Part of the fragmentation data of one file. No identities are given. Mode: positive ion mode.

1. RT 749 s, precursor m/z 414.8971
Big peaks (above 50% of base peak)	120.966
Small peaks (below 15%)	50.059; 53.983; 58.915; 74.085; 106.848; 218.942; 254.962; 260.217

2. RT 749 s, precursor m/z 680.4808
Big peaks (above 50% of base peak)	607.389; 663.448
Mid-size peaks (15-50%)	80.868; 111.973; 140.110; 437.057; 495.266; 551.319

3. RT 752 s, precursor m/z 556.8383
Big peaks (above 50% of base peak)	262.906
Small peaks (below 15%)	164.930; 233.846; 244.896

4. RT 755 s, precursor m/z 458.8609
Big peaks (above 50% of base peak)	262.906
Mid-size peaks (15-50%)	164.930
Small peaks (below 15%)	96.092; 155.054; 225.089; 228.939; 244.896; 252.052; 448.802

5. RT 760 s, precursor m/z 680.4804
Big peaks (above 50% of base peak)	551.323; 607.386; 663.451
Mid-size peaks (15-50%)	68.050; 225.197; 455.672; 557.912; 663.240

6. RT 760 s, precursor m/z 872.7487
Big peaks (above 50% of base peak)	382.863
Mid-size peaks (15-50%)	184.072; 292.176; 642.392
Small peaks (below 15%)	248.296

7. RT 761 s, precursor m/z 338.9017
Big peaks (above 50% of base peak)	142.948
Small peaks (below 15%)	84.080; 321.295

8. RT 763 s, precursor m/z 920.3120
Big peaks (above 50% of base peak)	221.083; 225.043; 239.094; 295.103; 369.121
Mid-size peaks (15-50%)	167.054; 234.217; 285.009; 364.426; 396.905; 649.806

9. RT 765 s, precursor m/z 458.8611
Big peaks (above 50% of base peak)	262.906
Mid-size peaks (15-50%)	164.929
Small peaks (below 15%)	155.910; 158.106; 220.180; 244.896; 304.161; 325.653

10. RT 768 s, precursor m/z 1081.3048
Big peaks (above 50% of base peak)	79.958; 115.983; 137.985; 222.759; 495.192; 637.979

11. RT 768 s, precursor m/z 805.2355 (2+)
Big peaks (above 50% of base peak)	355.068
Mid-size peaks (15-50%)	223.063; 299.061; 356.072; 357.065; 359.028; 371.102; 372.101; 429.087; 445.117; 1067.127
Small peaks (below 15%)	114.607; 125.706; 125.719; 138.923; 139.382; 164.056; 225.043; 285.010; 297.082; 405.061; 603.161

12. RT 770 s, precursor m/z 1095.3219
Big peaks (above 50% of base peak)	170.952; 186.157; 274.023; 438.034; 568.797; 690.389; 885.695; 921.117; 1091.822

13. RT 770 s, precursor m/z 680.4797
Big peaks (above 50% of base peak)	551.323; 607.388; 663.449
Mid-size peaks (15-50%)	112.877; 151.036; 229.868; 339.288; 359.102

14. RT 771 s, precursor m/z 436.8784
Big peaks (above 50% of base peak)	142.948
Mid-size peaks (15-50%)	240.924
Small peaks (below 15%)	54.869; 59.210; 71.401; 91.293; 92.283; 143.151; 201.293; 222.704

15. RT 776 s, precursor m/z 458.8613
Big peaks (above 50% of base peak)	262.906
Mid-size peaks (15-50%)	164.929
Small peaks (below 15%)	58.939; 72.906; 87.876; 167.018; 230.040; 244.895; 281.818; 363.319; 378.344

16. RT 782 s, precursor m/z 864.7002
Big peaks (above 50% of base peak)	197.080
Mid-size peaks (15-50%)	196.072; 543.143; 628.483; 707.115
Small peaks (below 15%)	109.101; 164.858; 501.095

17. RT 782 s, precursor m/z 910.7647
Big peaks (above 50% of base peak)	184.073
Mid-size peaks (15-50%)	288.075; 433.111; 610.995

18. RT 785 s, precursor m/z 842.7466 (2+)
Big peaks (above 50% of base peak)	355.069
Mid-size peaks (15-50%)	223.064; 285.008; 297.080; 299.062; 356.070; 357.069; 359.028; 371.101; 429.089; 430.090
Small peaks (below 15%)	121.165; 121.321; 138.213; 166.113; 176.694; 182.068; 188.413; 224.065; 229.800; 230.854; 281.052; 320.027; 355.992; 372.100; 373.096; 415.039; 721.204

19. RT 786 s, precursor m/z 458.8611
Big peaks (above 50% of base peak)	262.906
Mid-size peaks (15-50%)	164.929
Small peaks (below 15%)	189.886; 244.895; 380.727

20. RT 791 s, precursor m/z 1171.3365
Big peaks (above 50% of base peak)	151.154; 357.906; 468.837; 484.457; 494.159; 515.026; 547.181

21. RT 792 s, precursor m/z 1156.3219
Big peaks (above 50% of base peak)	177.860; 221.026; 377.110; 380.680; 656.267; 777.272; 817.795

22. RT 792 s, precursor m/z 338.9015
Big peaks (above 50% of base peak)	142.948
Small peaks (below 15%)	111.141; 142.056

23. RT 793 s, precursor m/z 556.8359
Big peaks (above 50% of base peak)	262.906
Small peaks (below 15%)	56.065; 108.036; 164.930; 244.895; 422.975; 486.192; 528.592

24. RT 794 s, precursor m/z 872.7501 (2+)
Big peaks (above 50% of base peak)	382.864
Mid-size peaks (15-50%)	480.838; 1614.317
Small peaks (below 15%)	163.724; 277.697; 340.515; 346.689; 374.990; 390.431; 703.296; 986.236; 1170.672

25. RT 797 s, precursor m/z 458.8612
Big peaks (above 50% of base peak)	262.906
Mid-size peaks (15-50%)	164.929
Small peaks (below 15%)	54.078; 196.102; 244.896

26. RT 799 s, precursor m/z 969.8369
Big peaks (above 50% of base peak)	184.072
Small peaks (below 15%)	69.051; 583.162; 729.914

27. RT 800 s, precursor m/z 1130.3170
Big peaks (above 50% of base peak)	89.061; 172.131; 198.211; 209.121; 239.095; 574.398; 785.825; 864.796; 1110.082

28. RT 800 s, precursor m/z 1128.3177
Big peaks (above 50% of base peak)	239.094; 355.068; 358.830; 392.739; 415.028; 429.084; 434.266; 493.926; 1092.421

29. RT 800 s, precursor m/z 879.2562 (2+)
Big peaks (above 50% of base peak)	355.068
Mid-size peaks (15-50%)	223.063; 225.042; 299.060; 356.070; 359.028; 371.101; 429.090
Small peaks (below 15%)	125.621; 161.190; 167.055; 169.728; 281.050; 285.008; 287.006; 297.081; 300.063; 317.461; 357.066; 360.029; 372.103; 415.216; 430.085; 439.008; 741.968; 820.752; 917.693; 1128.030; 1201.476; 1529.356

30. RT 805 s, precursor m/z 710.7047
Big peaks (above 50% of base peak)	78.027; 213.923; 239.933; 330.034; 391.970; 574.384; 590.898; 672.180

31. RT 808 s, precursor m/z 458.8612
Big peaks (above 50% of base peak)	262.906
Mid-size peaks (15-50%)	164.930
Small peaks (below 15%)	74.980; 244.897; 270.881; 271.800; 299.262; 307.734; 389.802; 408.218; 432.312

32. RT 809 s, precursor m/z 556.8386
Big peaks (above 50% of base peak)	262.906
Small peaks (below 15%)	95.919; 164.930; 190.996; 244.894; 401.448; 440.847; 517.995

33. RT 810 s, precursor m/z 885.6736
Big peaks (above 50% of base peak)	885.674
Small peaks (below 15%)	64.021; 117.947; 213.960; 329.228; 434.327; 821.328

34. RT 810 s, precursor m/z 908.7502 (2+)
Big peaks (above 50% of base peak)	325.331; 330.258; 351.617; 358.239; 601.362; 632.051; 743.441; 836.751; 899.692; 1025.651; 1027.111; 1128.757; 1138.568; 1166.500; 1287.010; 1419.802
Mid-size peaks (15-50%)	127.703; 134.615; 137.583; 141.513; 174.014

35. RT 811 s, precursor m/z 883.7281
Big peaks (above 50% of base peak)	197.080; 198.084
Mid-size peaks (15-50%)	68.924; 118.061; 271.813; 496.426

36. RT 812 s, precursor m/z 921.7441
Big peaks (above 50% of base peak)	64.774; 129.264; 265.012; 382.235; 591.999

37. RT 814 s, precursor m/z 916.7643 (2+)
Big peaks (above 50% of base peak)	355.068
Mid-size peaks (15-50%)	223.064; 285.009; 299.061; 356.069; 357.067; 359.028; 371.101; 429.087; 430.088; 524.806
Small peaks (below 15%)	130.891; 184.073; 202.330; 230.736; 275.875; 284.578; 286.010; 297.081; 332.429; 334.108; 360.029; 372.102; 431.088; 449.210; 572.523; 574.151; 622.779; 1052.143; 1079.126; 1116.525

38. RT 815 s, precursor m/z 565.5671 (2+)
Big peaks (above 50% of base peak)	565.565
Small peaks (below 15%)	82.691; 88.067; 96.559; 103.629; 108.827; 116.594; 131.863; 143.970; 182.864; 268.299; 309.940; 312.291; 315.641; 338.306; 556.556; 714.739; 838.696

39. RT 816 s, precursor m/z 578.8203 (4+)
Big peaks (above 50% of base peak)	382.865
Mid-size peaks (15-50%)	284.888
Small peaks (below 15%)	164.931; 203.637; 217.837; 225.728; 240.677; 590.762; 710.333; 765.158; 904.785

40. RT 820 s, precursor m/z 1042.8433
Big peaks (above 50% of base peak)	184.073
Small peaks (below 15%)	137.904; 176.937; 342.254; 389.231; 908.110

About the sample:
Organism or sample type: Homo sapiens
Acquired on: Thermo Q Exactive Orbitrap
Study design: Lipidomics of CWR22res prostate cancer cells comparing empty-vector control with THEM6 overexpression. Part of a study of how THEM6 shapes lipid remodelling, especially ether lipids, in castration-resistant prostate cancer. Each line was run in three biological replicates with three injection sets.
Genotype: empty vector control
Strain: CWR22res
Material: prostate cancer cells
Extract: butanol-methanol 1:1
Sample: condition: CWR22res_EV
Study: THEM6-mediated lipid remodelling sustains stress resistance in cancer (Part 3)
